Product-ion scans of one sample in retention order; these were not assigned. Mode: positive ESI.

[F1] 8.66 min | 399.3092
{120.0649, 6}
{123.0422, 10}
{223.0929, 7}
{237.1066, 6}
{399.3077, 100}

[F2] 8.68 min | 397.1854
{109.1019, 40}
{120.0648, 100}
{179.0660, 50}
{209.0775, 40}
{281.0967, 60}
{395.2063, 47}

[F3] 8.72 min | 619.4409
{331.9533, 9}
{393.9700, 14}
{413.9760, 17}
{415.9782, 14}
{475.9941, 18}
{477.9888, 29}
{540.0071, 76}
{541.0088, 11}
{558.0137, 22}
{619.4379, 100}

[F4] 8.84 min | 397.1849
{95.0871, 77}
{102.0557, 41}
{120.0630, 49}
{123.0418, 100}
{137.0574, 43}
{207.0967, 45}
{209.0794, 92}
{210.0817, 41}
{261.1498, 56}
{395.1588, 41}

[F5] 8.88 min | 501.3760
{123.0418, 6}
{137.0584, 6}
{149.0935, 4}
{181.0881, 6}
{193.1223, 3}
{197.0806, 7}
{255.1213, 6}
{311.1444, 4}
{499.2524, 4}
{501.3746, 100}

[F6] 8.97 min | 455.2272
{123.0392, 68}
{130.0491, 57}
{137.0570, 100}
{153.0510, 54}
{179.1023, 54}
{193.0848, 68}
{209.0772, 62}
{237.1091, 56}
{251.0943, 47}
{455.2307, 52}

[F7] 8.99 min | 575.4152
{122.0278, 5}
{151.9812, 4}
{181.0885, 3}
{195.0279, 3}
{197.0810, 4}
{237.1098, 4}
{241.0323, 8}
{251.1257, 3}
{573.4059, 12}
{575.4117, 100}

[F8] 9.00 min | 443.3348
{95.0610, 6}
{112.0878, 9}
{130.0500, 4}
{133.0611, 3}
{137.0601, 3}
{179.1080, 3}
{181.0836, 4}
{197.0758, 5}
{441.3246, 6}
{443.3350, 100}

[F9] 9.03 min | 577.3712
{122.0265, 77}
{151.9836, 48}
{153.9984, 14}
{177.9981, 12}
{241.0318, 100}
{243.0301, 10}
{456.3521, 28}
{458.3703, 15}
{575.4138, 90}
{577.3726, 22}

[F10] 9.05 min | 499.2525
{123.0408, 70}
{123.0794, 41}
{137.0564, 46}
{179.1057, 52}
{181.0824, 100}
{251.1264, 48}
{255.1249, 46}
{267.1234, 69}
{295.1492, 63}
{497.2650, 55}

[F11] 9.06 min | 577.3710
{120.0121, 18}
{122.0270, 62}
{151.9830, 52}
{153.9998, 12}
{241.0319, 100}
{335.3333, 10}
{456.3513, 25}
{458.3660, 8}
{575.4149, 67}
{577.3701, 20}

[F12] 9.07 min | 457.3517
{123.0418, 9}
{123.0790, 6}
{137.0566, 9}
{153.0560, 6}
{197.0793, 7}
{251.0890, 8}
{251.1275, 9}
{267.1175, 8}
{269.1393, 7}
{457.3503, 100}

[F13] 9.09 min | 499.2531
{123.0408, 90}
{181.0818, 81}
{191.0690, 72}
{195.1013, 58}
{197.0786, 100}
{209.0765, 77}
{237.1133, 70}
{253.1077, 54}
{309.1646, 53}
{497.2609, 52}

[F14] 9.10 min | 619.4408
{393.9686, 6}
{413.9815, 6}
{415.9736, 9}
{455.9876, 9}
{475.9921, 7}
{477.9911, 20}
{540.0074, 50}
{558.0169, 17}
{617.4231, 7}
{619.4390, 100}

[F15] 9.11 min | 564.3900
{122.0221, 5}
{140.0362, 5}
{164.0350, 47}
{168.0284, 40}
{182.0449, 8}
{210.0394, 100}
{211.0437, 9}
{228.0522, 11}
{561.3983, 17}
{562.4017, 9}

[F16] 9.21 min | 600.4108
{158.0492, 10}
{181.0818, 13}
{182.0446, 27}
{195.0989, 10}
{200.0575, 19}
{204.0496, 51}
{218.0653, 12}
{246.0615, 90}
{264.0711, 100}
{265.0753, 14}

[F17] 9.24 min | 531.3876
{99.0442, 3}
{123.0416, 6}
{131.0321, 3}
{137.0574, 5}
{194.0648, 11}
{209.0760, 3}
{529.2698, 3}
{529.3725, 6}
{529.4201, 8}
{531.3873, 100}

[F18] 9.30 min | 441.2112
{123.0429, 76}
{137.0577, 82}
{179.0692, 100}
{181.0831, 60}
{193.0843, 55}
{237.1101, 73}
{251.1252, 66}
{255.1199, 53}
{295.1530, 50}
{439.2264, 49}

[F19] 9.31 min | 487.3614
{130.0656, 3}
{144.0782, 4}
{146.0608, 11}
{156.0772, 3}
{159.0915, 18}
{160.0939, 4}
{188.0713, 67}
{189.0737, 5}
{205.0979, 5}
{487.3617, 100}

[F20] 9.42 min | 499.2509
{123.0395, 95}
{137.0575, 69}
{160.0606, 48}
{181.0829, 73}
{193.0828, 66}
{197.0768, 54}
{209.0771, 100}
{235.1307, 47}
{237.1105, 76}
{497.2661, 48}

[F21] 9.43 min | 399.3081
{116.0692, 17}
{118.0857, 19}
{123.0412, 9}
{123.0844, 5}
{197.0819, 4}
{207.0999, 4}
{209.0779, 11}
{237.1092, 8}
{397.1844, 5}
{399.3098, 100}

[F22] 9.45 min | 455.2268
{123.0408, 100}
{123.0817, 32}
{134.0430, 38}
{137.0556, 40}
{181.0842, 47}
{193.0845, 46}
{209.0831, 40}
{323.1467, 33}
{325.1601, 39}
{453.2151, 36}

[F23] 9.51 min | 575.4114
{123.0418, 8}
{139.0752, 3}
{181.0846, 5}
{193.0787, 3}
{195.0974, 4}
{221.1158, 3}
{235.1322, 3}
{253.1396, 3}
{573.4327, 5}
{575.4126, 100}

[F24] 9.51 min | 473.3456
{121.0604, 4}
{123.0380, 3}
{179.0664, 5}
{195.1037, 6}
{209.0795, 3}
{223.0934, 3}
{283.1140, 3}
{470.4110, 13}
{471.4176, 5}
{473.3461, 100}

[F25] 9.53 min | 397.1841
{123.0444, 43}
{193.0799, 46}
{195.0979, 46}
{197.0791, 47}
{209.0816, 100}
{223.0962, 38}
{237.1102, 72}
{249.1081, 38}
{395.1675, 37}
{397.1803, 58}

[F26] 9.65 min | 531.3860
{123.0410, 5}
{174.0137, 4}
{181.0856, 3}
{399.3193, 11}
{400.3197, 7}
{517.3942, 2}
{528.3638, 22}
{529.3658, 19}
{529.4233, 10}
{531.3870, 100}

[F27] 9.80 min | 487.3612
{84.0455, 3}
{130.0518, 5}
{137.0567, 2}
{148.0624, 4}
{181.0842, 2}
{456.3436, 12}
{457.3496, 2}
{485.3463, 3}
{485.3942, 6}
{487.3607, 100}

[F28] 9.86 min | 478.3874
{142.0472, 20}
{179.0673, 9}
{181.0824, 9}
{193.0805, 11}
{209.0803, 9}
{219.1035, 9}
{351.1788, 8}
{394.3989, 11}
{475.3399, 10}
{478.3890, 100}

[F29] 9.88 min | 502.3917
{123.0402, 9}
{149.0252, 20}
{163.0726, 10}
{166.0521, 52}
{181.0820, 9}
{392.3880, 10}
{438.3959, 100}
{439.3995, 41}
{482.3589, 14}
{500.3769, 10}

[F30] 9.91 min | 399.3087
{121.0656, 3}
{123.0419, 4}
{137.0557, 5}
{181.0860, 3}
{209.0791, 12}
{211.0938, 4}
{217.1047, 3}
{251.1246, 4}
{323.1561, 3}
{399.3090, 100}

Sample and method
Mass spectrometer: maXis
Material: synthetic N-acyl amide mixture from C23:0 fatty acid
Run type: standard
Method: LC-MS/MS positive mode, maXis Q-ToF
Dataset: Synthetic mixtures of acyl amides
